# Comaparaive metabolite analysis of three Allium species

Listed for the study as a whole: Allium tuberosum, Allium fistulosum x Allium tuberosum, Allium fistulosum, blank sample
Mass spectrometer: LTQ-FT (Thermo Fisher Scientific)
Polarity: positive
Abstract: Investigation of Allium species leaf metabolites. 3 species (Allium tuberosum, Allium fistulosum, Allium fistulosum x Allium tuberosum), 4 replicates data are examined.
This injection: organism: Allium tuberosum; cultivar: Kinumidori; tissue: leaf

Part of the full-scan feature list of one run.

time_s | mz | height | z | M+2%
1465 | 561.164 | 1.7e4 | - | -
1465 | 810.953 | 1.6e4 | - | -
1467 | 459.223 | 3.8e4 | - | -
1469 | 609.216 | 1.8e4 | - | -
1469 | 378.028 | 1.8e4 | - | -
1470 | 241.074 | 8.8e4 | - | -
1470 | 357.062 | 7.8e4 | - | -
1470 | 142.097 | 5.4e4 | - | -
1470 | 823.341 | 3.9e4 | - | -
1470 | 520.276 | 2.7e4 | - | -
1472 | 427.042 | 3.7e4 | - | -
1472 | 223.064 | 2.1e4 | - | -
1476 | 810.451 | 2.0e4 | - | -
1476 | 269.809 | 2.0e4 | - | -
1477 | 501.306 | 2.3e4 | - | -
1479 | 221.067 | 2.4e4 | - | -
1479 | 872.091 | 2.2e4 | - | -
1479 | 1206.515 | 2.0e4 | - | -
1479 | 431.081 | 1.7e4 | - | -
1481 | 445.244 | 6.0e4 | - | -
1481 | 377.041 | 5.4e4 | - | -
1481 | 610.178 | 2.6e4 | - | -
1481 | 540.948 | 2.2e4 | - | -
1483 | 593.151 | 9.4e4 | 1 | -
1483 | 625.344 | 5.0e4 | - | -
1483 | 480.281 | 4.6e4 | - | -
1483 | 540.947 | 3.2e4 | - | -
1483 | 359.748 | 2.6e4 | - | -
1483 | 190.071 | 2.5e4 | - | -
1483 | 1206.713 | 1.8e4 | - | -
1483 | 587.307 | 1.5e4 | - | -
1485 | 142.098 | 5.3e4 | - | -
1485 | 485.311 | 3.5e4 | - | -
1485 | 1187.305 | 3.4e4 | - | -
1485 | 391.285 | 2.3e4 | - | -
1487 | 539.622 | 2.3e4 | - | -
1487 | 1186.700 | 2.0e4 | - | -
1487 | 235.178 | 2.0e4 | - | -
1488 | 178.036 | 7.0e4 | - | -
1490 | 215.848 | 2.0e4 | - | -
1492 | 1113.442 | 7.4e4 | 1 | -
1492 | 533.130 | 7.1e4 | 1 | -
1492 | 607.202 | 6.5e4 | - | -
1492 | 811.384 | 2.1e4 | - | -
1494 | 539.611 | 2.6e4 | - | -
1496 | 522.291 | 7.1e4 | - | -
1496 | 243.071 | 2.1e4 | - | -
1498 | 537.150 | 2.1e4 | - | -
1499 | 564.132 | 1.9e4 | - | -
1501 | 224.012 | 9.9e4 | - | -
1501 | 527.119 | 4.5e4 | - | -
1501 | 423.223 | 4.2e4 | - | -
1501 | 306.999 | 3.6e4 | - | -
1501 | 208.082 | 2.4e4 | - | -
1501 | 198.185 | 2.2e4 | - | -
1503 | 580.167 | 1.0e5 | 1 | -
1503 | 590.100 | 2.5e4 | - | -
1503 | 810.883 | 2.5e4 | - | -
1503 | 387.092 | 2.3e4 | - | -
1505 | 563.132 | 6.7e4 | - | -
1505 | 350.060 | 5.4e4 | - | -
1505 | 699.112 | 5.1e4 | - | -
1505 | 545.130 | 4.6e4 | - | -
1505 | 376.032 | 3.0e4 | - | -
1505 | 782.100 | 2.4e4 | - | -
1505 | 587.307 | 2.2e4 | - | -
1505 | 563.159 | 1.6e4 | - | -
1505 | 461.202 | 1.6e4 | - | -
1505 | 389.112 | 1.5e4 | - | -
1507 | 1495.651 | 2.1e4 | - | -
1509 | 1101.667 | 1.7e4 | - | -
1509 | 358.061 | 1.6e4 | - | -
1511 | 386.015 | 6.1e4 | - | -
1511 | 142.098 | 5.4e4 | - | -
1512 | 224.012 | 1.1e5 | - | -
1512 | 1272.254 | 4.5e4 | - | -
1512 | 811.438 | 2.0e4 | - | -
1512 | 625.333 | 1.6e4 | - | -
1514 | 623.328 | 3.7e4 | - | -
1514 | 223.064 | 2.7e4 | - | -
1514 | 495.281 | 1.9e4 | - | -
1516 | 1272.004 | 3.0e4 | - | -
1518 | 658.086 | 4.4e4 | 1 | -
1520 | 357.062 | 9.2e4 | - | -
1520 | 142.098 | 5.0e4 | - | -
1520 | 771.402 | 4.2e4 | - | -
1520 | 605.318 | 3.0e4 | - | -
1520 | 503.322 | 2.2e4 | - | -
1522 | 419.191 | 6.8e4 | - | -
1522 | 423.223 | 3.3e4 | - | -
1524 | 241.075 | 1.1e5 | - | -
1524 | 459.222 | 4.5e4 | - | -
1524 | 1103.705 | 2.2e4 | - | -
1524 | 224.013 | 2.1e4 | - | -
1526 | 431.081 | 2.4e4 | - | -
1526 | 223.064 | 2.2e4 | - | -
1526 | 215.849 | 1.9e4 | - | -
1526 | 378.029 | 1.8e4 | - | -
1526 | 1070.860 | 1.6e4 | - | -
1528 | 1069.766 | 8.1e4 | 3 | -
1528 | 436.218 | 7.0e4 | - | -
1528 | 514.138 | 5.2e4 | - | -
1528 | 249.206 | 5.1e4 | - | -
1528 | 1070.165 | 3.5e4 | 3 | -
1528 | 539.617 | 2.6e4 | - | -
1528 | 269.811 | 2.3e4 | - | -
1529 | 459.223 | 9.8e4 | - | -
1529 | 969.400 | 9.3e4 | - | -
1529 | 805.331 | 5.1e4 | - | -
1529 | 378.040 | 3.5e4 | - | -
1529 | 359.747 | 2.7e4 | - | -
1531 | 469.354 | 3.8e4 | - | -
1531 | 951.390 | 3.7e4 | - | -
1533 | 419.192 | 7.2e4 | - | -
1533 | 811.373 | 2.0e4 | - | -
1533 | 294.264 | 1.5e4 | - | -
1535 | 463.959 | 2.5e4 | - | -
1535 | 359.751 | 2.4e4 | - | -
1535 | 308.000 | 1.7e4 | - | -
1536 | 386.040 | 5.3e4 | - | -
1538 | 895.362 | 5.9e4 | 1 | -
1538 | 178.036 | 3.1e4 | - | -
1540 | 445.243 | 9.8e4 | 1 | -
1540 | 769.386 | 2.1e4 | - | -
1540 | 541.281 | 2.0e4 | - | -
1540 | 818.414 | 2.0e4 | - | -
1542 | 810.937 | 4.2e4 | - | -
1542 | 463.254 | 3.2e4 | - | -
1542 | 461.238 | 3.0e4 | - | -
1544 | 571.312 | 7.5e4 | - | -
1544 | 418.280 | 7.2e4 | - | -
1544 | 643.242 | 3.8e4 | - | -
1544 | 593.151 | 3.7e4 | - | -
1544 | 606.348 | 2.8e4 | - | -
1544 | 872.693 | 1.6e4 | - | -
1544 | 316.093 | 1.5e4 | - | -
1546 | 605.317 | 1.7e4 | - | -
1548 | 623.328 | 4.4e4 | 1 | -
1549 | 514.138 | 2.8e4 | - | -
1549 | 235.175 | 1.5e4 | - | -
1551 | 446.111 | 5.7e4 | - | -
1551 | 540.613 | 5.2e4 | - | -
1551 | 386.040 | 3.6e4 | - | -
1553 | 142.098 | 5.9e4 | - | -
1553 | 376.032 | 2.7e4 | - | -
1553 | 378.028 | 1.8e4 | - | -
1553 | 470.357 | 1.6e4 | - | -
1554 | 198.185 | 2.7e4 | - | -
1558 | 437.238 | 5.5e4 | - | -
1558 | 547.275 | 3.7e4 | - | -
1558 | 381.036 | 3.6e4 | - | -
1558 | 769.386 | 3.2e4 | - | -
1558 | 288.117 | 2.5e4 | - | -
1558 | 359.750 | 2.2e4 | - | -
1558 | 227.983 | 2.0e4 | - | -
1560 | 533.129 | 2.4e4 | - | -
1560 | 541.281 | 2.2e4 | - | -
1562 | 486.270 | 5.9e4 | - | -
1562 | 580.166 | 2.9e4 | - | -
1564 | 461.238 | 7.7e4 | - | -
1564 | 462.270 | 5.5e4 | - | -
1564 | 818.916 | 1.5e4 | - | -
1565 | 266.233 | 4.2e4 | - | -
1565 | 623.328 | 2.5e4 | - | -
1567 | 281.109 | 5.7e4 | - | -
1567 | 525.163 | 4.0e4 | - | -
1567 | 425.238 | 3.3e4 | - | -
1567 | 269.812 | 2.1e4 | - | -
1569 | 236.184 | 6.4e4 | - | -
1569 | 1119.727 | 4.8e4 | - | -
1569 | 382.029 | 2.7e4 | - | -
1571 | 810.382 | 3.4e4 | 1 | -
1575 | 755.406 | 2.9e4 | - | -
1575 | 580.167 | 2.5e4 | - | -
1575 | 223.064 | 2.4e4 | - | -
1575 | 643.241 | 2.2e4 | - | -
1575 | 243.071 | 2.2e4 | - | -
1577 | 589.323 | 8.9e4 | 1 | -
1577 | 307.102 | 6.7e4 | - | -
1577 | 1079.463 | 5.8e4 | - | -
1577 | 325.113 | 4.0e4 | - | -
1577 | 283.570 | 3.1e4 | - | -
1577 | 454.265 | 3.0e4 | - | -
1577 | 453.176 | 2.6e4 | - | -
1577 | 1123.683 | 2.0e4 | - | -
1579 | 569.296 | 2.6e4 | - | -
1579 | 378.029 | 1.9e4 | - | -
1581 | 517.173 | 5.3e4 | - | -
1581 | 445.243 | 5.3e4 | - | -
1581 | 610.275 | 3.9e4 | - | -
1581 | 609.240 | 1.5e4 | - | -
1584 | 223.064 | 2.7e4 | - | -
1584 | 376.033 | 2.6e4 | - | -
1584 | 391.285 | 2.5e4 | - | -
1586 | 395.134 | 9.0e4 | - | -
1586 | 1016.486 | 4.3e4 | 2 | -
1586 | 541.280 | 1.9e4 | - | -
1588 | 825.283 | 8.6e4 | - | -
1588 | 1021.420 | 6.0e4 | 1 | -
1588 | 842.309 | 5.8e4 | - | -
1588 | 879.203 | 5.4e4 | - | -
1588 | 653.212 | 2.5e4 | - | -
1588 | 275.062 | 2.2e4 | - | -
1588 | 377.123 | 2.1e4 | - | -
1590 | 951.389 | 2.7e4 | - | -
1590 | 382.029 | 2.3e4 | - | -
1591 | 637.205 | 4.9e4 | - | -
1591 | 249.206 | 4.4e4 | - | -
1591 | 539.623 | 1.7e4 | - | -
1593 | 808.367 | 6.9e4 | - | -
1594 | 472.162 | 3.1e4 | - | -
1596 | 810.903 | 6.7e4 | - | -
1596 | 411.060 | 5.0e4 | - | -
1596 | 419.190 | 1.9e4 | - | -
1596 | 810.342 | 1.8e4 | 1 | -
1598 | 486.086 | 7.2e4 | - | -
1598 | 389.112 | 1.9e4 | - | -
1599 | 481.228 | 4.3e4 | - | -
1599 | 541.281 | 2.2e4 | - | -
1601 | 491.158 | 5.1e4 | - | -
1601 | 454.265 | 3.8e4 | - | -
1601 | 264.090 | 1.7e4 | - | -
1603 | 224.186 | 8.3e4 | - | -
1603 | 571.311 | 2.4e4 | - | -
1605 | 649.307 | 3.5e4 | - | -
1605 | 499.059 | 2.0e4 | - | -
1607 | 207.159 | 5.1e4 | - | -
1607 | 810.381 | 3.3e4 | 1 | -
1608 | 587.305 | 2.0e4 | - | -
1610 | 812.420 | 1.8e4 | - | -
1610 | 539.604 | 1.6e4 | - | -
1612 | 142.098 | 4.9e4 | - | -
1614 | 810.873 | 2.5e4 | 2 | -
1616 | 514.137 | 4.6e4 | - | -
1616 | 198.185 | 2.1e4 | - | -
1616 | 401.181 | 1.9e4 | - | -
1616 | 226.039 | 1.8e4 | - | -
1618 | 235.183 | 4.1e4 | - | -
1618 | 378.039 | 3.6e4 | - | -
1620 | 605.317 | 4.3e4 | - | -
1620 | 301.042 | 4.1e4 | - | -
1620 | 691.261 | 2.8e4 | - | -
1620 | 557.168 | 2.6e4 | - | -
1621 | 224.186 | 4.1e4 | - | -
1623 | 351.141 | 4.1e4 | - | -
1625 | 485.238 | 5.1e4 | - | -
1625 | 437.238 | 3.9e4 | - | -
1627 | 949.372 | 7.1e4 | - | -
1627 | 224.012 | 5.7e4 | - | -
1627 | 559.184 | 4.1e4 | - | -
1627 | 505.265 | 2.9e4 | - | -
1627 | 376.032 | 2.4e4 | - | -
1627 | 603.302 | 1.7e4 | - | -
1629 | 589.322 | 2.3e4 | - | -
1629 | 643.241 | 2.0e4 | - | -
1629 | 380.036 | 1.8e4 | - | -
1629 | 810.844 | 1.5e4 | - | -
1631 | 872.291 | 2.7e4 | - | -
1631 | 242.074 | 2.2e4 | - | -
1631 | 812.418 | 2.1e4 | - | -
1633 | 411.060 | 4.6e4 | - | -
1633 | 235.183 | 3.9e4 | - | -
1633 | 558.585 | 2.1e4 | - | -
1633 | 539.618 | 2.0e4 | - | -
1633 | 1495.661 | 1.8e4 | - | -
1633 | 1123.676 | 1.8e4 | - | -
1635 | 142.097 | 4.4e4 | - | -
1635 | 269.813 | 1.7e4 | - | -
1637 | 227.983 | 1.6e4 | - | -
1638 | 249.206 | 3.8e4 | - | -
1638 | 571.311 | 2.8e4 | - | -
1640 | 810.884 | 3.0e4 | - | -
1640 | 872.692 | 1.5e4 | - | -
1642 | 818.915 | 1.7e4 | - | -
1644 | 893.346 | 1.0e5 | 1 | -
1644 | 586.322 | 9.8e4 | 1 | -
1644 | 1120.730 | 2.1e4 | - | -
1644 | 811.373 | 1.6e4 | - | -
1645 | 605.317 | 3.8e4 | - | -
1647 | 562.323 | 6.1e4 | - | -
1647 | 142.097 | 4.1e4 | - | -
1647 | 301.042 | 3.7e4 | - | -
1649 | 411.060 | 4.0e4 | - | -
1649 | 266.232 | 3.6e4 | - | -
1651 | 818.413 | 2.1e4 | - | -
1653 | 609.291 | 1.0e5 | - | -
1653 | 540.613 | 6.2e4 | - | -
1653 | 282.101 | 5.6e4 | - | -
1653 | 810.434 | 5.1e4 | 2 | -
1653 | 221.066 | 4.5e4 | - | -
1653 | 203.056 | 2.3e4 | - | -
1653 | 347.085 | 2.0e4 | - | -
1653 | 578.311 | 1.6e4 | - | -
1655 | 460.127 | 2.9e4 | - | -
1655 | 810.883 | 2.8e4 | - | -
1657 | 242.074 | 2.0e4 | - | -
1658 | 541.281 | 2.8e4 | - | -
1658 | 226.039 | 2.6e4 | - | -
1658 | 215.849 | 1.8e4 | - | -
1658 | 609.310 | 1.7e4 | - | -
1658 | 359.744 | 1.6e4 | - | -
1660 | 315.093 | 9.5e4 | - | -
1660 | 503.249 | 3.5e4 | - | -
1660 | 893.669 | 2.5e4 | - | -
1660 | 882.484 | 2.2e4 | - | -
1662 | 630.312 | 9.8e4 | 1 | -
1662 | 1102.603 | 8.3e4 | - | -
1662 | 282.101 | 6.4e4 | - | -
1662 | 589.322 | 5.8e4 | - | -
1662 | 606.312 | 3.8e4 | - | -
1662 | 882.684 | 3.1e4 | - | -
1662 | 185.012 | 1.7e4 | - | -
1664 | 810.374 | 3.8e4 | - | -
1664 | 1102.824 | 3.7e4 | - | -
1664 | 1103.573 | 3.7e4 | - | -
1664 | 882.886 | 2.9e4 | - | -
1664 | 376.046 | 2.3e4 | - | -
1664 | 893.468 | 2.2e4 | - | -
1664 | 269.813 | 1.8e4 | - | -
1666 | 377.041 | 6.1e4 | - | -
1666 | 142.098 | 4.1e4 | - | -
1666 | 381.035 | 3.3e4 | - | -
1666 | 872.489 | 2.9e4 | - | -
1666 | 1103.140 | 2.8e4 | 2 | -
1668 | 893.267 | 2.6e4 | - | -
1668 | 643.242 | 2.3e4 | - | -
1668 | 1103.390 | 2.2e4 | - | -
1668 | 1103.040 | 1.5e4 | - | -
1672 | 609.348 | 3.6e4 | - | -
1672 | 1103.072 | 3.2e4 | - | -
1672 | 470.356 | 1.6e4 | - | -
1673 | 374.160 | 7.7e4 | - | -
1675 | 224.012 | 6.3e4 | - | -
1675 | 376.042 | 5.0e4 | - | -
1675 | 223.064 | 4.0e4 | - | -
1675 | 243.071 | 2.7e4 | - | -
1675 | 198.185 | 2.6e4 | - | -
1675 | 789.296 | 2.1e4 | - | -
1675 | 308.000 | 1.8e4 | - | -
1675 | 309.998 | 1.8e4 | - | -
1675 | 221.066 | 1.7e4 | - | -
1682 | 1139.652 | 1.8e4 | - | -
1684 | 221.066 | 8.1e4 | - | -
1686 | 810.934 | 4.0e4 | - | -
1686 | 609.348 | 2.4e4 | - | -
1688 | 282.101 | 7.0e4 | - | -
1688 | 223.064 | 2.6e4 | - | -
1688 | 558.586 | 2.0e4 | - | -
1688 | 269.813 | 1.7e4 | - | -
1690 | 605.187 | 3.2e4 | - | -
1690 | 269.810 | 1.7e4 | - | -
1692 | 805.329 | 1.0e5 | 1 | -
1692 | 810.343 | 2.0e4 | - | -
1695 | 142.097 | 4.2e4 | - | -
1695 | 223.064 | 3.3e4 | - | -
1695 | 378.028 | 1.8e4 | - | -
1695 | 587.305 | 1.6e4 | - | -
1697 | 242.074 | 2.9e4 | - | -
1699 | 142.098 | 2.9e4 | - | -
1701 | 243.071 | 3.1e4 | - | -
1701 | 812.420 | 2.1e4 | - | -
1703 | 951.387 | 5.7e4 | - | -
1703 | 471.150 | 3.3e4 | - | -
1703 | 511.254 | 2.5e4 | - | -
1703 | 537.150 | 2.3e4 | - | -
1703 | 488.176 | 1.9e4 | - | -
1703 | 451.254 | 1.7e4 | - | -
1704 | 811.383 | 1.7e4 | - | -
1706 | 503.249 | 2.6e4 | - | -
1706 | 1495.657 | 1.8e4 | - | -
1708 | 488.121 | 5.8e4 | - | -
1708 | 249.206 | 4.2e4 | - | -
1708 | 1007.001 | 4.0e4 | - | -
1708 | 236.185 | 3.7e4 | - | -
1708 | 557.186 | 3.1e4 | - | -
1710 | 1118.723 | 7.7e4 | - | -
1710 | 529.148 | 7.6e4 | - | -
1710 | 469.354 | 4.1e4 | - | -
1710 | 308.001 | 2.3e4 | - | -
1710 | 539.616 | 2.3e4 | - | -
1712 | 589.322 | 6.2e4 | - | -
1712 | 578.311 | 2.0e4 | - | -
1712 | 643.241 | 1.8e4 | - | -
1716 | 541.137 | 6.2e4 | - | -
1716 | 540.947 | 5.7e4 | - | -
1716 | 504.244 | 5.6e4 | - | -
1716 | 582.163 | 3.2e4 | - | -
1716 | 581.155 | 2.9e4 | - | -
1716 | 541.281 | 2.5e4 | - | -
1716 | 317.090 | 2.1e4 | - | -
1716 | 308.001 | 2.0e4 | - | -
1718 | 377.041 | 6.5e4 | - | -
1718 | 612.287 | 1.9e4 | - | -
1718 | 487.202 | 1.7e4 | - | -
1720 | 811.437 | 2.1e4 | - | -
1720 | 195.088 | 1.9e4 | - | -
1725 | 224.012 | 6.5e4 | - | -
1725 | 872.291 | 3.3e4 | - | -
1725 | 264.090 | 2.6e4 | - | -
1727 | 469.243 | 4.0e4 | - | -
